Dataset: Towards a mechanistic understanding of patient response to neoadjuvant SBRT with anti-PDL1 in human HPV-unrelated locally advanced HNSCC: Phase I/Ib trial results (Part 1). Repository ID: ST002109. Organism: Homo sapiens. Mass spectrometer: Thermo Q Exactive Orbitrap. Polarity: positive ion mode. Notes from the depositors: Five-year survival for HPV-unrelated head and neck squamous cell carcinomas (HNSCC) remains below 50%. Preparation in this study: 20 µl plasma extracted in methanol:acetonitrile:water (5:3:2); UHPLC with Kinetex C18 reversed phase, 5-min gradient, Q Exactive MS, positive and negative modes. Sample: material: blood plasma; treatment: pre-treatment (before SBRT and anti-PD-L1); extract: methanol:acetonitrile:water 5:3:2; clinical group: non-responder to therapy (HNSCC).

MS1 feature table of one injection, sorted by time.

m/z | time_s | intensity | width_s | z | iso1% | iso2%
112.051 | 221 | 2.4e5 | 29 | - | - | -
142.061 | 221 | 2.4e5 | 32 | - | - | -
129.066 | 221 | 2.3e5 | 32 | - | - | -
82.053 | 221 | 2.3e5 | 30 | - | - | -
140.045 | 221 | 2.1e5 | 29 | - | - | -
118.050 | 221 | 2.0e5 | 20 | - | - | -
97.040 | 221 | 2.0e5 | 30 | - | - | -
74.048 | 221 | 1.9e5 | 29 | - | - | -
82.066 | 221 | 1.9e5 | 26 | - | - | -
86.061 | 221 | 1.7e5 | 30 | - | - | -
125.082 | 221 | 1.6e5 | 34 | - | - | -
154.061 | 221 | 1.5e5 | 16 | - | - | -
136.051 | 221 | 1.5e5 | 17 | - | - | -
73.040 | 221 | 1.4e5 | 29 | - | - | -
115.087 | 221 | 1.4e5 | 30 | - | - | -
102.055 | 221 | 1.3e5 | 31 | - | - | -
92.035 | 221 | 1.3e5 | 5 | - | - | -
88.076 | 221 | 1.3e5 | 30 | - | - | -
195.088 | 221 | 1.2e5 | 42 | - | - | -
181.072 | 221 | 1.2e5 | 31 | - | - | -
109.040 | 221 | 1.1e5 | 32 | - | - | -
117.030 | 221 | 1.0e5 | 5 | - | - | -
151.061 | 221 | 1.0e5 | 30 | - | - | -
156.040 | 221 | 9.8e4 | 5 | - | - | -
142.097 | 221 | 9.3e4 | 5 | - | - | -
133.061 | 221 | 9.0e4 | 5 | - | - | -
88.040 | 221 | 8.9e4 | 7 | - | - | -
73.053 | 221 | 8.9e4 | 31 | - | - | -
172.072 | 221 | 8.2e4 | 15 | - | - | -
131.045 | 221 | 7.8e4 | 4 | - | - | -
116.082 | 221 | 7.4e4 | 6 | - | - | -
139.087 | 221 | 7.4e4 | 7 | - | - | -
126.030 | 221 | 7.2e4 | 4 | - | - | -
106.040 | 221 | 7.1e4 | 22 | - | - | -
141.102 | 221 | 6.9e4 | 26 | - | - | -
130.061 | 221 | 6.3e4 | 6 | - | - | -
170.056 | 221 | 6.2e4 | 16 | - | - | -
207.088 | 221 | 6.1e4 | 29 | - | - | -
111.067 | 221 | 5.9e4 | 6 | - | - | -
80.038 | 221 | 5.9e4 | 26 | - | - | -
207.124 | 221 | 5.5e4 | 12 | - | - | -
106.050 | 221 | 5.1e4 | 2 | - | - | -
232.119 | 221 | 5.0e4 | 14 | - | - | -
168.040 | 221 | 4.9e4 | 41 | - | - | -
86.072 | 221 | 4.4e4 | 3 | - | - | -
130.086 | 221 | 4.4e4 | 39 | - | - | -
158.056 | 221 | 4.2e4 | 4 | - | - | -
73.077 | 221 | 4.0e4 | 19 | - | - | -
179.056 | 221 | 4.0e4 | 22 | - | - | -
147.079 | 221 | 4.0e4 | 2 | - | - | -
169.072 | 221 | 4.0e4 | 6 | - | - | -
186.087 | 221 | 3.9e4 | 5 | - | - | -
116.046 | 221 | 3.6e4 | 6 | - | - | -
70.041 | 221 | 3.5e4 | 17 | - | - | -
70.030 | 221 | 3.5e4 | 26 | - | - | -
127.074 | 221 | 3.4e4 | 16 | - | - | -
89.071 | 221 | 3.4e4 | 8 | - | - | -
164.095 | 221 | 3.3e4 | 5 | - | - | -
75.032 | 221 | 3.2e4 | 21 | - | - | -
178.072 | 221 | 3.1e4 | 29 | - | - | -
142.050 | 221 | 3.0e4 | 9 | - | - | -
106.053 | 221 | 3.0e4 | 24 | - | - | -
71.025 | 221 | 2.6e4 | 4 | - | - | -
203.112 | 221 | 2.3e4 | 7 | - | - | -
165.077 | 221 | 3.0e5 | 30 | - | - | -
128.118 | 221 | 2.9e5 | 8 | - | - | -
136.062 | 221 | 2.5e5 | 42 | - | - | -
138.103 | 221 | 2.4e5 | 7 | - | - | -
147.066 | 221 | 2.2e5 | 29 | - | - | -
70.066 | 221 | 2.1e5 | 7 | - | - | -
156.077 | 221 | 2.0e5 | 39 | - | - | -
123.067 | 221 | 1.9e5 | 30 | - | - | -
165.113 | 221 | 1.7e5 | 7 | - | - | -
150.103 | 221 | 1.7e5 | 31 | - | - | -
72.082 | 221 | 1.3e5 | 20 | - | - | -
132.056 | 221 | 1.1e5 | 30 | - | - | -
93.045 | 221 | 1.0e5 | 29 | - | - | -
204.088 | 221 | 9.8e4 | 22 | - | - | -
214.109 | 221 | 9.0e4 | 12 | - | - | -
125.108 | 221 | 8.9e4 | 7 | - | - | -
190.071 | 221 | 8.7e4 | 39 | - | - | -
153.077 | 221 | 8.0e4 | 32 | - | - | -
174.077 | 221 | 7.1e4 | 19 | - | - | -
137.058 | 221 | 6.7e4 | 23 | - | - | -
82.043 | 221 | 6.6e4 | 5 | - | - | -
162.103 | 221 | 6.4e4 | 19 | - | - | -
117.022 | 221 | 6.0e4 | 11 | - | - | -
220.083 | 221 | 5.4e4 | 17 | - | - | -
179.129 | 221 | 5.4e4 | 7 | - | - | -
224.063 | 221 | 4.9e4 | 14 | - | - | -
162.077 | 221 | 4.6e4 | 28 | - | - | -
103.087 | 221 | 4.5e4 | 4 | - | - | -
189.077 | 221 | 4.5e4 | 23 | - | - | -
279.159 | 221 | 4.1e4 | 32 | - | - | -
133.076 | 221 | 4.1e4 | 17 | - | - | -
119.082 | 221 | 4.0e4 | 7 | - | - | -
135.075 | 221 | 3.4e4 | 19 | - | - | -
169.145 | 221 | 3.4e4 | 6 | - | - | -
243.135 | 221 | 2.9e4 | 4 | - | - | -
156.113 | 221 | 2.9e4 | 7 | - | - | -
217.119 | 221 | 2.8e4 | 5 | - | - | -
180.124 | 221 | 2.8e4 | 5 | - | - | -
476.328 | 221 | 2.7e4 | 2 | - | - | -
127.062 | 221 | 2.6e4 | 31 | - | - | -
299.258 | 221 | 2.5e4 | 14 | - | - | -
92.027 | 221 | 2.4e4 | 5 | - | - | -
595.135 | 221 | 2.3e4 | 9 | - | - | -
78.011 | 221 | 2.1e4 | 2 | - | - | -
211.119 | 221 | 2.1e4 | 4 | - | - | -
103.051 | 222 | 7.5e4 | 32 | - | - | -
73.049 | 222 | 3.3e4 | 31 | - | - | -
368.425 | 222 | 2.5e4 | 3 | - | - | -
271.226 | 222 | 2.3e4 | 7 | - | - | -
83.487 | 222 | 3.2e4 | 3 | - | - | -
157.097 | 222 | 2.6e4 | 4 | - | - | -
208.083 | 222 | 2.3e4 | 4 | - | - | -
181.145 | 222 | 2.7e4 | 5 | - | - | -
152.071 | 222 | 1.7e4 | 3 | - | - | -
115.051 | 223 | 3.1e5 | 3 | - | - | -
129.055 | 223 | 2.6e4 | 13 | - | - | -
281.165 | 223 | 2.2e4 | 3 | - | - | -
221.140 | 223 | 1.8e4 | 3 | - | - | -
92.038 | 223 | 1.7e4 | 5 | - | - | -
224.012 | 223 | 1.9e4 | 4 | - | - | -
147.079 | 223 | 3.0e4 | 2 | - | - | -
86.037 | 223 | 3.0e4 | 1 | - | - | -
192.100 | 224 | 3.0e4 | 2 | - | - | -
138.055 | 224 | 2.9e4 | 4 | - | - | -
89.507 | 224 | 4.0e4 | 2 | - | - | -
840.523 | 224 | 2.0e4 | 2 | - | - | -
109.023 | 224 | 1.5e4 | 3 | - | - | -
205.017 | 224 | 1.3e4 | 2 | - | - | -
80.949 | 226 | 1.6e5 | 9 | - | - | -
89.069 | 227 | 3.0e5 | 3 | 1 | 6 | -
226.951 | 227 | 2.7e5 | 1 | - | - | -
146.118 | 227 | 1.5e5 | 2 | - | - | -
158.964 | 227 | 1.4e5 | 2 | - | - | -
804.550 | 227 | 1.4e5 | 2 | 1 | 65 | -
216.923 | 227 | 1.2e5 | 1 | - | - | -
132.003 | 227 | 8.0e4 | 2 | - | - | -
796.582 | 227 | 7.5e4 | 3 | - | - | -
247.166 | 227 | 6.3e4 | 2 | - | - | -
798.539 | 227 | 6.3e4 | 2 | - | - | -
770.567 | 227 | 6.2e4 | 2 | - | - | -
725.556 | 227 | 6.1e4 | 3 | 1 | 48 | -
217.105 | 227 | 6.0e4 | 2 | - | - | -
830.565 | 227 | 5.4e4 | 2 | 1 | 49 | -
828.551 | 227 | 5.1e4 | 2 | 1 | 67 | -
389.973 | 227 | 5.1e4 | 2 | - | - | -
850.553 | 227 | 4.3e4 | 1 | - | - | -
218.920 | 227 | 4.1e4 | 1 | - | - | -
832.582 | 227 | 4.0e4 | 3 | - | - | -
96.922 | 227 | 3.9e4 | 1 | - | - | -
135.003 | 227 | 2.6e4 | 2 | - | - | -
554.176 | 227 | 2.3e4 | 1 | - | - | -
795.571 | 227 | 1.8e4 | 2 | - | - | -
130.159 | 227 | 2.3e5 | 1 | - | - | -
103.956 | 227 | 1.3e5 | 1 | - | - | -
173.067 | 227 | 8.6e4 | 1 | - | - | -
122.097 | 227 | 7.1e4 | 1 | - | - | -
796.524 | 227 | 4.9e4 | 2 | - | - | -
118.123 | 227 | 4.0e4 | 1 | - | - | -
124.544 | 227 | 2.4e5 | 3 | - | - | -
224.988 | 227 | 2.3e5 | 3 | - | - | -
354.932 | 227 | 2.1e5 | 3 | 1 | 27 | -
102.533 | 227 | 2.0e5 | 3 | - | - | -
412.777 | 227 | 2.0e5 | 3 | 2 | 55 | -
182.962 | 227 | 1.8e5 | 4 | - | - | -
410.761 | 227 | 1.8e5 | 3 | - | - | -
123.046 | 227 | 1.7e5 | 3 | - | - | -
192.062 | 227 | 1.6e5 | 1 | - | - | -
221.994 | 227 | 1.6e5 | 3 | - | - | -
82.023 | 227 | 1.4e5 | 4 | - | - | -
185.023 | 227 | 1.4e5 | 1 | - | - | -
391.778 | 227 | 1.3e5 | 5 | - | - | -
115.557 | 227 | 1.1e5 | 2 | - | - | -
225.138 | 227 | 9.7e4 | 1 | - | - | -
103.032 | 227 | 9.6e4 | 1 | - | - | -
125.038 | 227 | 9.6e4 | 16 | - | - | -
198.010 | 227 | 9.5e4 | 1 | - | - | -
420.282 | 227 | 9.3e4 | 1 | - | - | -
543.324 | 227 | 9.1e4 | 6 | - | - | -
115.059 | 227 | 9.0e4 | 2 | - | - | -
412.293 | 227 | 8.7e4 | 2 | - | - | -
166.064 | 227 | 7.6e4 | 2 | - | - | -
113.036 | 227 | 7.3e4 | 2 | - | - | -
169.046 | 227 | 6.9e4 | 1 | - | - | -
74.033 | 227 | 6.4e4 | 2 | - | - | -
390.772 | 227 | 6.2e4 | 2 | - | - | -
143.060 | 227 | 6.0e4 | 1 | - | - | -
239.118 | 227 | 5.7e4 | 2 | - | - | -
179.991 | 227 | 5.5e4 | 2 | - | - | -
74.531 | 227 | 5.5e4 | 2 | - | - | -
240.232 | 227 | 5.2e4 | 2 | - | - | -
137.964 | 227 | 5.1e4 | 1 | - | - | -
75.101 | 227 | 5.0e4 | 1 | - | - | -
115.061 | 227 | 5.0e4 | 1 | - | - | -
812.614 | 227 | 4.4e4 | 1 | - | - | -
835.603 | 227 | 4.4e4 | 2 | - | - | -
254.248 | 227 | 4.1e4 | 2 | - | - | -
111.541 | 228 | 2.5e5 | 2 | - | - | -
147.076 | 228 | 3.1e5 | 2 | - | - | -
271.658 | 228 | 1.0e5 | 5 | - | - | -
180.044 | 229 | 2.8e5 | 4 | - | - | -
675.542 | 229 | 2.7e5 | 4 | 1 | 36 | -
732.553 | 229 | 2.3e5 | 3 | 1 | 49 | -
756.552 | 229 | 2.2e5 | 4 | 1 | 44 | -
237.020 | 229 | 1.9e5 | 7 | - | - | -
811.666 | 229 | 1.7e5 | 2 | - | - | -
689.558 | 229 | 1.6e5 | 4 | 1 | 37 | -
729.590 | 229 | 1.6e5 | 4 | - | - | -
785.650 | 229 | 1.6e5 | 2 | - | - | -
800.614 | 229 | 1.4e5 | 3 | - | - | -
203.066 | 229 | 1.4e5 | 13 | - | - | -
550.386 | 229 | 1.3e5 | 4 | - | - | -
131.021 | 229 | 8.7e4 | 5 | - | - | -
518.322 | 229 | 7.5e4 | 6 | - | - | -
542.321 | 229 | 3.1e5 | 6 | - | - | -
546.354 | 229 | 2.0e5 | 6 | - | - | -
342.278 | 229 | 1.5e5 | 4 | - | - | -
302.176 | 229 | 1.5e5 | 5 | - | - | -
125.000 | 229 | 1.4e5 | 2 | - | - | -
380.255 | 229 | 1.0e5 | 6 | - | - | -
329.270 | 229 | 1.0e5 | 4 | - | - | -
191.014 | 229 | 1.0e5 | 4 | - | - | -
352.290 | 229 | 1.0e5 | 4 | - | - | -
766.573 | 229 | 8.9e4 | 5 | - | - | -
108.523 | 229 | 8.0e4 | 6 | - | - | -
449.995 | 229 | 7.2e4 | 2 | - | - | -
281.157 | 229 | 6.9e4 | 6 | - | - | -
356.293 | 229 | 5.7e4 | 4 | - | - | -
813.683 | 229 | 1.4e5 | 3 | 1 | 61 | -
759.635 | 229 | 1.2e5 | 2 | - | - | -
83.486 | 229 | 9.4e4 | 11 | - | - | -
185.056 | 229 | 9.2e4 | 4 | - | - | -
352.224 | 229 | 8.1e4 | 3 | - | - | -
132.035 | 229 | 7.8e4 | 4 | - | - | -
447.994 | 230 | 6.0e4 | 2 | - | - | -
110.522 | 231 | 1.6e5 | 3 | - | - | -
301.168 | 231 | 1.5e5 | 5 | - | - | -
691.010 | 231 | 1.3e5 | 2 | - | - | -
287.633 | 231 | 8.9e4 | 3 | - | - | -
502.292 | 231 | 7.1e4 | 7 | - | - | -
207.017 | 231 | 6.4e4 | 5 | - | - | -
169.997 | 231 | 6.0e4 | 3 | - | - | -
165.983 | 231 | 2.5e5 | 15 | - | - | -
139.988 | 231 | 2.4e5 | 7 | - | - | -
280.655 | 231 | 2.0e5 | 5 | - | - | -
568.339 | 231 | 2.0e5 | 3 | 1 | 45 | -
156.991 | 231 | 1.9e5 | 11 | - | - | -
124.956 | 231 | 1.5e5 | 7 | - | - | -
570.355 | 231 | 1.3e5 | 4 | - | - | -
196.993 | 231 | 1.2e5 | 15 | - | - | -
181.014 | 231 | 1.2e5 | 5 | - | - | -
510.355 | 231 | 1.0e5 | 5 | - | - | -
111.519 | 231 | 1.0e5 | 8 | - | - | -
133.993 | 231 | 8.7e4 | 5 | - | - | -
141.983 | 231 | 8.6e4 | 8 | - | - | -
508.376 | 231 | 8.2e4 | 6 | - | - | -
158.986 | 231 | 7.1e4 | 11 | - | - | -
108.525 | 231 | 6.6e4 | 4 | - | - | -
166.064 | 231 | 6.4e4 | 11 | - | - | -
547.357 | 231 | 5.4e4 | 3 | - | - | -
288.641 | 231 | 5.3e4 | 2 | - | - | -
498.345 | 231 | 4.3e4 | 2 | - | - | -
125.530 | 231 | 2.5e5 | 5 | - | - | -
132.531 | 231 | 2.4e5 | 6 | - | - | -
80.050 | 231 | 2.3e5 | 14 | - | - | -
89.507 | 231 | 1.9e5 | 8 | - | - | -
168.999 | 231 | 1.8e5 | 6 | - | - | -
109.023 | 231 | 1.7e5 | 5 | - | - | -
140.011 | 231 | 1.6e5 | 15 | - | - | -
90.508 | 231 | 1.1e5 | 7 | - | - | -
192.022 | 231 | 1.0e5 | 7 | - | - | -
202.509 | 231 | 9.8e4 | 5 | - | - | -
108.962 | 231 | 8.5e4 | 4 | - | - | -
867.354 | 231 | 8.4e4 | 2 | - | - | -
103.032 | 231 | 8.3e4 | 9 | - | - | -
184.985 | 231 | 8.0e4 | 6 | - | - | -
130.533 | 231 | 7.3e4 | 4 | - | - | -
239.118 | 231 | 7.1e4 | 5 | - | - | -
150.988 | 231 | 6.9e4 | 5 | - | - | -
141.951 | 231 | 6.7e4 | 3 | - | - | -
91.505 | 231 | 6.6e4 | 6 | - | - | -
172.956 | 231 | 6.3e4 | 8 | - | - | -
217.104 | 231 | 6.2e4 | 8 | - | - | -
174.514 | 231 | 6.1e4 | 3 | - | - | -
198.010 | 231 | 5.1e4 | 5 | - | - | -
297.242 | 231 | 4.9e4 | 6 | - | - | -
152.995 | 231 | 4.6e4 | 4 | - | - | -
82.066 | 232 | 1.4e5 | 14 | - | - | -
111.522 | 232 | 1.4e5 | 4 | - | - | -
199.069 | 232 | 1.4e5 | 9 | - | - | -
137.037 | 232 | 1.2e5 | 5 | - | - | -
113.017 | 232 | 1.1e5 | 3 | - | - | -
101.035 | 232 | 8.6e4 | 6 | - | - | -
166.004 | 232 | 8.3e4 | 8 | - | - | -
140.021 | 232 | 7.2e4 | 12 | - | - | -
370.023 | 232 | 7.2e4 | 12 | - | - | -
225.987 | 232 | 6.7e4 | 11 | - | - | -
213.983 | 232 | 6.3e4 | 6 | - | - | -
343.046 | 232 | 5.8e4 | 2 | - | - | -
88.113 | 232 | 5.8e4 | 5 | - | - | -
335.019 | 232 | 5.2e4 | 4 | - | - | -
371.327 | 233 | 1.1e5 | 8 | - | - | -
338.341 | 233 | 6.3e4 | 7 | - | - | -
373.016 | 233 | 5.6e4 | 5 | - | - | -
108.525 | 233 | 5.2e4 | 3 | - | - | -
122.097 | 233 | 5.1e4 | 2 | - | - | -
338.017 | 233 | 5.0e4 | 3 | - | - | -
369.025 | 233 | 7.5e4 | 12 | - | - | -
372.022 | 234 | 9.6e4 | 9 | - | - | -
70.013 | 234 | 5.9e4 | 10 | - | - | -
129.525 | 234 | 4.7e4 | 2 | - | - | -
85.040 | 234 | 4.2e4 | 2 | - | - | -
182.526 | 234 | 1.4e5 | 3 | - | - | -
172.523 | 234 | 1.1e5 | 3 | - | - | -
321.022 | 234 | 9.8e4 | 6 | - | - | -
161.015 | 234 | 7.0e4 | 6 | - | - | -
98.080 | 234 | 4.9e4 | 6 | - | - | -
130.035 | 234 | 4.7e4 | 4 | - | - | -
181.528 | 235 | 2.8e5 | 4 | - | - | -
291.012 | 235 | 1.5e5 | 7 | - | - | -
378.240 | 235 | 9.9e4 | 5 | - | - | -
362.049 | 235 | 8.5e4 | 4 | - | - | -
323.019 | 235 | 5.5e4 | 7 | - | - | -
166.098 | 235 | 3.7e4 | 5 | - | - | -
150.528 | 235 | 5.6e4 | 3 | - | - | -
393.001 | 235 | 4.7e4 | 2 | - | - | -
156.984 | 235 | 3.8e4 | 4 | - | - | -
318.060 | 236 | 1.7e5 | 14 | - | - | -
494.324 | 236 | 9.0e4 | 9 | - | - | -
293.007 | 236 | 7.1e4 | 4 | - | - | -
89.060 | 236 | 3.9e4 | 5 | - | - | -
332.206 | 236 | 3.5e4 | 2 | - | - | -
170.117 | 236 | 3.2e4 | 2 | - | - | -
83.081 | 236 | 7.7e4 | 15 | - | - | -
82.015 | 236 | 5.9e4 | 13 | - | - | -
299.257 | 236 | 5.6e4 | 10 | - | - | -
285.040 | 236 | 5.3e4 | 4 | - | - | -
300.049 | 236 | 5.0e4 | 4 | - | - | -
83.040 | 236 | 4.7e4 | 3 | - | - | -
154.050 | 236 | 4.5e4 | 3 | - | - | -
215.128 | 237 | 4.9e4 | 6 | - | - | -
175.511 | 237 | 1.8e5 | 10 | - | - | -
354.012 | 237 | 1.3e5 | 8 | - | - | -
206.085 | 237 | 1.3e5 | 10 | - | - | -
350.015 | 237 | 1.2e5 | 7 | - | - | -
160.080 | 237 | 1.0e5 | 14 | - | - | -
83.040 | 237 | 8.2e4 | 4 | - | - | -
85.068 | 237 | 7.2e4 | 3 | - | - | -
192.062 | 237 | 6.0e4 | 11 | - | - | -
122.097 | 237 | 5.5e4 | 2 | - | - | -
141.051 | 237 | 5.0e4 | 9 | - | - | -
87.092 | 237 | 4.7e4 | 3 | - | - | -
326.937 | 237 | 4.5e4 | 4 | - | - | -
158.538 | 237 | 4.3e4 | 4 | - | - | -
88.040 | 238 | 3.1e5 | 11 | - | - | -
191.102 | 238 | 3.0e5 | 14 | - | - | -
98.985 | 238 | 2.5e5 | 19 | - | - | -
178.084 | 238 | 1.7e5 | 14 | - | - | -
240.180 | 238 | 1.1e5 | 3 | - | - | -
193.999 | 238 | 7.8e4 | 4 | - | - | -
356.010 | 238 | 6.7e4 | 10 | - | - | -
169.002 | 238 | 6.7e4 | 17 | - | - | -
158.118 | 238 | 6.3e4 | 8 | - | - | -
133.097 | 238 | 4.8e4 | 7 | - | - | -
100.113 | 238 | 4.5e4 | 2 | - | - | -
179.991 | 238 | 4.5e4 | 8 | - | - | -
202.107 | 238 | 4.4e4 | 4 | - | - | -
157.134 | 238 | 4.2e4 | 3 | - | - | -
174.112 | 238 | 3.8e4 | 4 | - | - | -
138.091 | 238 | 3.8e4 | 4 | - | - | -
102.067 | 238 | 2.5e5 | 20 | - | - | -
174.514 | 238 | 6.4e4 | 5 | - | - | -
115.087 | 238 | 4.6e4 | 9 | - | - | -
175.071 | 238 | 4.4e4 | 8 | - | - | -
145.061 | 238 | 4.1e4 | 4 | - | - | -
128.082 | 238 | 3.7e4 | 5 | - | - | -
609.146 | 238 | 2.0e5 | 8 | - | - | -
293.235 | 238 | 1.0e5 | 5 | - | - | -
171.076 | 238 | 9.3e4 | 22 | - | - | -
340.020 | 238 | 8.4e4 | 10 | - | - | -
332.038 | 238 | 8.0e4 | 8 | - | - | -
657.225 | 238 | 7.7e4 | 14 | 1 | 58 | -
629.104 | 238 | 7.2e4 | 10 | - | - | -
118.065 | 238 | 7.1e4 | 23 | - | - | -
83.082 | 238 | 6.9e4 | 4 | - | - | -
155.081 | 238 | 5.6e4 | 10 | - | - | -
538.164 | 238 | 5.2e4 | 23 | - | - | -
109.076 | 238 | 4.6e4 | 10 | - | - | -
85.040 | 238 | 4.4e4 | 4 | - | - | -
140.082 | 238 | 3.7e4 | 4 | - | - | -
295.927 | 239 | 2.7e5 | 2 | - | - | -
634.105 | 239 | 2.2e5 | 7 | - | - | -
150.996 | 239 | 2.0e5 | 17 | - | - | -
110.023 | 239 | 1.5e5 | 6 | - | - | -
195.020 | 239 | 1.2e5 | 8 | - | - | -
131.053 | 239 | 1.0e5 | 15 | - | - | -
196.024 | 239 | 9.5e4 | 10 | - | - | -
